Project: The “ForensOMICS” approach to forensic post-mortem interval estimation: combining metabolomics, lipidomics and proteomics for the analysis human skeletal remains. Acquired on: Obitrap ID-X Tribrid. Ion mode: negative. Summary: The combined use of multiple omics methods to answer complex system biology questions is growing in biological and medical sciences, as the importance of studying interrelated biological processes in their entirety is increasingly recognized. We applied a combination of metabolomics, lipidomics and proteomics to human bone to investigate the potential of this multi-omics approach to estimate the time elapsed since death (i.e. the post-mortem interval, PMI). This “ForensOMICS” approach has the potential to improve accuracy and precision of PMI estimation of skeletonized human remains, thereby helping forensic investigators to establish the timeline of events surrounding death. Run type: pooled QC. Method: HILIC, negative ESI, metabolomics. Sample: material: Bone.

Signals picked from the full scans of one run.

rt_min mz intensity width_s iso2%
7.08 837.642 1.9e5 7 14
7.08 597.462 6.1e4 4 -
7.08 675.467 4.7e4 5 -
7.09 667.513 1.2e5 6 -
7.09 785.590 1.7e5 8 42
7.09 681.529 6.1e4 5 -
7.09 875.617 6.0e4 10 -
7.11 1177.265 6.6e4 5 -
7.11 1175.265 6.3e4 5 -
7.11 633.555 4.9e4 9 -
7.12 627.493 6.5e4 4 -
7.12 559.305 5.8e4 10 -
7.12 610.503 1.2e5 6 -
7.12 675.388 9.9e4 36 -
7.12 509.350 9.9e4 70 -
7.12 967.687 6.1e4 7 -
7.12 1011.709 5.6e4 3 102
7.12 438.287 5.3e4 10 -
7.12 612.517 5.2e4 9 -
7.13 863.658 2.6e5 6 14
7.13 975.708 2.6e5 9 -
7.13 949.693 2.3e5 12 25
7.13 546.464 1.9e5 5 35
7.13 573.482 1.5e5 5 -
7.13 568.492 1.2e5 5 -
7.13 600.474 1.1e5 4 -
7.13 873.605 1.1e5 7 -
7.13 931.685 8.9e4 4 -
7.13 570.337 7.7e4 31 -
7.13 558.463 7.5e4 5 -
7.13 1176.266 7.4e4 5 -
7.13 649.478 6.1e4 5 -
7.13 561.302 6.1e4 12 -
7.13 708.522 5.2e4 6 -
7.13 431.191 5.1e4 7 -
7.13 645.520 5.1e4 4 -
7.13 451.269 4.9e4 4 -
7.14 643.550 1.4e5 5 -
7.14 582.878 1.1e5 18 -
7.14 477.268 7.6e4 4 -
7.14 1021.711 7.4e4 8 -
7.14 803.600 7.4e4 13 -
7.14 534.282 7.2e4 7 -
7.14 633.521 6.8e4 3 -
7.14 411.268 5.6e4 10 -
7.14 650.865 5.4e4 16 -
7.14 948.680 4.9e4 6 -
7.14 599.481 4.6e4 3 -
7.15 979.700 2.5e5 6 -
7.15 455.248 1.4e5 7 -
7.15 909.661 1.1e5 10 -
7.15 485.271 1.0e5 3 -
7.15 1022.713 8.8e4 6 -
7.15 969.686 8.7e4 7 85
7.15 660.540 8.6e4 4 -
7.15 939.701 7.9e4 6 -
7.15 739.534 7.2e4 5 -
7.15 380.271 5.7e4 8 -
7.15 881.628 5.4e4 9 -
7.15 588.895 5.3e4 9 -
7.15 377.294 4.8e4 7 -
7.15 1096.696 4.8e4 5 -
7.15 907.684 4.6e4 6 -
7.16 707.544 2.5e5 7 -
7.16 999.726 2.5e5 6 40
7.16 981.713 2.3e5 6 -
7.16 964.711 2.3e5 9 -
7.16 1007.734 2.1e5 36 -
7.16 953.678 2.0e5 5 -
7.16 544.311 2.0e5 9 -
7.16 569.334 1.9e5 32 -
7.16 677.500 1.8e5 4 -
7.16 1006.721 1.7e5 6 -
7.16 788.541 1.7e5 9 -
7.16 421.297 1.6e5 7 -
7.16 887.619 1.6e5 6 -
7.16 952.670 1.3e5 6 -
7.16 995.696 1.3e5 6 -
7.16 957.703 1.3e5 6 -
7.16 362.939 1.2e5 11 -
7.16 626.534 1.2e5 5 -
7.16 1039.760 1.2e5 5 -
7.16 867.651 1.2e5 5 -
7.16 405.302 1.1e5 90 -
7.16 508.874 1.1e5 22 -
7.16 955.692 1.1e5 6 -
7.16 699.539 1.1e5 5 -
7.16 899.623 1.0e5 5 -
7.16 681.505 1.0e5 6 46
7.16 951.666 1.0e5 5 -
7.16 825.606 1.0e5 31 -
7.16 851.621 9.5e4 28 -
7.16 1065.777 8.5e4 22 -
7.16 883.643 7.7e4 5 -
7.16 842.596 7.3e4 6 -
7.16 901.636 7.1e4 6 -
7.16 865.637 7.1e4 6 -
7.16 531.348 6.8e4 4 -
7.16 1004.701 6.7e4 6 -
7.16 815.575 6.5e4 4 -
7.16 527.288 6.5e4 12 -
7.16 761.516 6.4e4 5 -
7.16 855.609 6.3e4 4 -
7.16 959.714 5.8e4 8 -
7.16 377.299 5.4e4 7 -
7.16 1030.731 5.3e4 9 72
7.16 745.560 5.3e4 7 -
7.16 377.243 5.3e4 6 -
7.16 1029.726 5.0e4 7 -
7.16 868.613 4.9e4 6 -
7.17 379.277 1.8e5 7 -
7.17 514.891 1.7e5 23 -
7.17 692.537 1.7e5 6 -
7.17 1005.719 1.6e5 9 -
7.17 452.921 1.4e5 21 -
7.17 440.887 1.2e5 22 -
7.17 925.651 1.1e5 5 69
7.17 893.668 1.0e5 13 -
7.17 1024.729 8.3e4 6 -
7.17 746.574 8.3e4 5 -
7.17 1016.719 7.4e4 5 -
7.18 384.933 1.5e5 32 -
7.18 973.696 1.2e5 7 -
7.18 590.489 1.2e5 6 -
7.18 978.685 9.7e4 12 -
7.18 616.504 7.7e4 5 -
7.18 588.474 7.4e4 5 -
7.18 878.597 6.2e4 5 -
7.18 1056.751 5.2e4 6 -
7.18 993.704 4.7e4 7 -
7.19 622.469 2.1e5 7 29
7.19 600.518 2.0e5 6 -
7.19 617.509 1.1e5 6 -
7.19 520.908 7.5e4 34 -
7.19 644.848 5.5e4 18 -
7.20 576.861 8.7e4 23 -
7.21 659.448 1.7e5 6 -
7.22 700.486 2.1e5 6 -
7.22 786.562 6.1e4 5 -
7.22 722.510 5.9e4 5 -
7.22 586.324 5.0e4 10 -
7.23 818.620 8.3e4 8 -
7.23 913.634 6.2e4 5 34
7.24 607.493 2.5e5 6 12
7.24 535.471 1.2e5 5 -
7.24 1007.846 6.1e4 4 -
7.24 697.574 5.5e4 4 -
7.24 894.671 5.1e4 19 -
7.24 768.473 5.0e4 5 -
7.25 659.571 1.4e5 4 -
7.25 772.374 6.6e4 14 -
7.25 843.632 4.9e4 11 -
7.26 489.393 2.5e5 7 -
7.26 697.462 5.4e4 7 -
7.28 452.311 4.9e4 24 -
7.29 636.479 2.2e5 4 -
7.29 648.368 1.2e5 82 -
7.29 490.396 8.5e4 7 -
7.29 781.615 8.2e4 7 -
7.29 662.501 5.0e4 6 -
7.30 614.534 1.1e5 5 -
7.30 439.282 7.7e4 29 -
7.30 683.543 5.5e4 8 -
7.30 1004.701 4.7e4 15 -
7.31 552.497 1.1e5 5 -
7.31 773.376 4.7e4 15 -
7.32 777.586 8.0e4 7 -
7.32 823.608 6.9e4 6 -
7.32 875.617 5.4e4 9 -
7.33 712.480 1.6e5 5 -
7.33 779.601 1.3e5 6 -
7.33 689.392 7.9e4 49 -
7.33 637.514 7.5e4 5 -
7.33 517.298 6.7e4 31 -
7.33 412.121 5.1e4 13 -
7.34 648.482 1.8e5 5 -
7.34 695.543 1.5e5 6 -
7.34 666.490 1.1e5 5 -
7.34 556.492 5.0e4 5 -
7.35 481.329 2.6e5 32 -
7.35 763.596 1.8e5 5 -
7.35 809.612 7.8e4 5 -
7.35 466.300 6.1e4 16 -
7.35 649.371 5.9e4 35 -
7.36 800.587 1.1e5 5 40
7.36 919.686 1.0e5 23 -
7.36 797.590 8.2e4 8 -
7.36 977.682 4.9e4 16 -
7.37 788.578 1.1e5 6 -
7.37 901.633 5.1e4 8 -
7.38 702.505 1.6e5 5 -
7.38 681.529 1.3e5 6 -
7.38 726.384 8.5e4 18 -
7.38 611.498 6.1e4 6 -
7.39 934.644 1.7e5 5 -
7.39 563.429 1.2e5 6 -
7.39 584.479 7.2e4 6 -
7.39 1023.767 4.9e4 25 -
7.40 803.623 5.2e4 6 -
7.40 814.594 5.2e4 5 -
